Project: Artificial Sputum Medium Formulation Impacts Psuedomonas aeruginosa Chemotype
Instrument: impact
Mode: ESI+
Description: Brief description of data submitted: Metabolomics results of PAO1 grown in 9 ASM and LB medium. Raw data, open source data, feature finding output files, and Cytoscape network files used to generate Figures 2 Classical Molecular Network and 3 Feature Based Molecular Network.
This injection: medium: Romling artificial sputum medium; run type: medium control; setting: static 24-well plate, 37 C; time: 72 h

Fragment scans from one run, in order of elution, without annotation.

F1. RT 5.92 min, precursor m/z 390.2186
│ m/z │ интенсивность │
│ 121.0881 │ 9 │
│ 184.0740 │ 16 │
│ 241.1326 │ 12 │
│ 243.1478 │ 8 │
│ 244.1332 │ 17 │
│ 257.1399 │ 13 │
│ 269.1272 │ 20 │
│ 271.1434 │ 23 │
│ 283.1451 │ 13 │
│ 390.2182 │ 100 │

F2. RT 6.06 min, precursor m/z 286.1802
│ m/z │ интенсивность │
│ 158.0619 │ 18 │
│ 159.0667 │ 27 │
│ 162.0551 │ 10 │
│ 172.0769 │ 12 │
│ 184.0756 │ 49 │
│ 185.0805 │ 17 │
│ 198.0911 │ 74 │
│ 199.0980 │ 16 │
│ 212.1075 │ 19 │
│ 286.1812 │ 100 │

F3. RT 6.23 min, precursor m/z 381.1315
│ m/z │ интенсивность │
│ 95.0870 │ 6 │
│ 101.0242 │ 7 │
│ 184.0724 │ 23 │
│ 219.1695 │ 7 │
│ 241.0694 │ 6 │
│ 244.1660 │ 8 │
│ 312.2408 │ 7 │
│ 323.1636 │ 9 │
│ 361.2452 │ 7 │
│ 381.1313 │ 100 │

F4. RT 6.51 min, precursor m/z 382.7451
│ m/z │ интенсивность │
│ 86.0982 │ 12 │
│ 104.1076 │ 8 │
│ 125.0004 │ 39 │
│ 150.0714 │ 7 │
│ 171.0789 │ 7 │
│ 184.0730 │ 100 │
│ 185.0736 │ 12 │
│ 206.1248 │ 9 │
│ 210.1497 │ 8 │
│ 269.2162 │ 8 │

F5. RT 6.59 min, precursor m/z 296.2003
│ m/z │ интенсивность │
│ 159.0677 │ 21 │
│ 168.0809 │ 15 │
│ 172.0759 │ 11 │
│ 184.0755 │ 92 │
│ 185.0830 │ 100 │
│ 186.0886 │ 12 │
│ 296.2003 │ 25 │

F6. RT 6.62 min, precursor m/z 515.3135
│ m/z │ интенсивность │
│ 86.0981 │ 5 │
│ 104.1077 │ 45 │
│ 146.9826 │ 14 │
│ 162.9461 │ 3 │
│ 313.2739 │ 15 │
│ 459.2484 │ 100 │
│ 460.2512 │ 9 │
│ 478.3312 │ 9 │
│ 485.7792 │ 3 │
│ 515.3140 │ 5 │

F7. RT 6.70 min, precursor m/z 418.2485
│ m/z │ интенсивность │
│ 149.1200 │ 4 │
│ 176.1442 │ 3 │
│ 184.0738 │ 8 │
│ 269.1654 │ 10 │
│ 271.1852 │ 4 │
│ 297.1599 │ 17 │
│ 299.1759 │ 25 │
│ 300.1768 │ 5 │
│ 311.1760 │ 9 │
│ 418.2492 │ 100 │

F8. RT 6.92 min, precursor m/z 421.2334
│ m/z │ интенсивность │
│ 136.0580 │ 5 │
│ 146.9832 │ 43 │
│ 184.0750 │ 22 │
│ 203.0445 │ 9 │
│ 221.0545 │ 20 │
│ 228.1104 │ 4 │
│ 293.1819 │ 5 │
│ 321.1444 │ 42 │
│ 322.1451 │ 7 │
│ 421.2329 │ 100 │

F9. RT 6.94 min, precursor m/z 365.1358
│ m/z │ интенсивность │
│ 123.1178 │ 7 │
│ 141.0020 │ 8 │
│ 152.0586 │ 8 │
│ 179.1194 │ 5 │
│ 184.0735 │ 10 │
│ 199.0280 │ 5 │
│ 199.0948 │ 7 │
│ 212.1298 │ 5 │
│ 356.2239 │ 7 │
│ 365.1367 │ 100 │

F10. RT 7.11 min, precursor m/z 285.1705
│ m/z │ интенсивность │
│ 119.0001 │ 31 │
│ 121.0137 │ 100 │
│ 122.0148 │ 18 │
│ 122.9950 │ 9 │
│ 137.0094 │ 57 │
│ 175.0501 │ 9 │
│ 175.0642 │ 22 │
│ 185.0504 │ 9 │
│ 186.0556 │ 12 │
│ 240.2321 │ 10 │

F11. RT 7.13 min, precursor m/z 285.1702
│ m/z │ интенсивность │
│ 119.0000 │ 21 │
│ 121.0146 │ 100 │
│ 122.9951 │ 10 │
│ 137.0083 │ 44 │
│ 138.0080 │ 23 │
│ 139.0382 │ 13 │
│ 153.0063 │ 10 │
│ 175.0165 │ 8 │
│ 175.0632 │ 16 │
│ 203.0930 │ 8 │

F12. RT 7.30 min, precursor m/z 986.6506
│ m/z │ интенсивность │
│ 216.0633 │ 5 │
│ 341.3054 │ 60 │
│ 342.3106 │ 13 │
│ 461.2680 │ 5 │
│ 464.3131 │ 27 │
│ 465.3160 │ 4 │
│ 482.3247 │ 100 │
│ 483.3297 │ 27 │
│ 504.3064 │ 37 │
│ 505.3079 │ 10 │
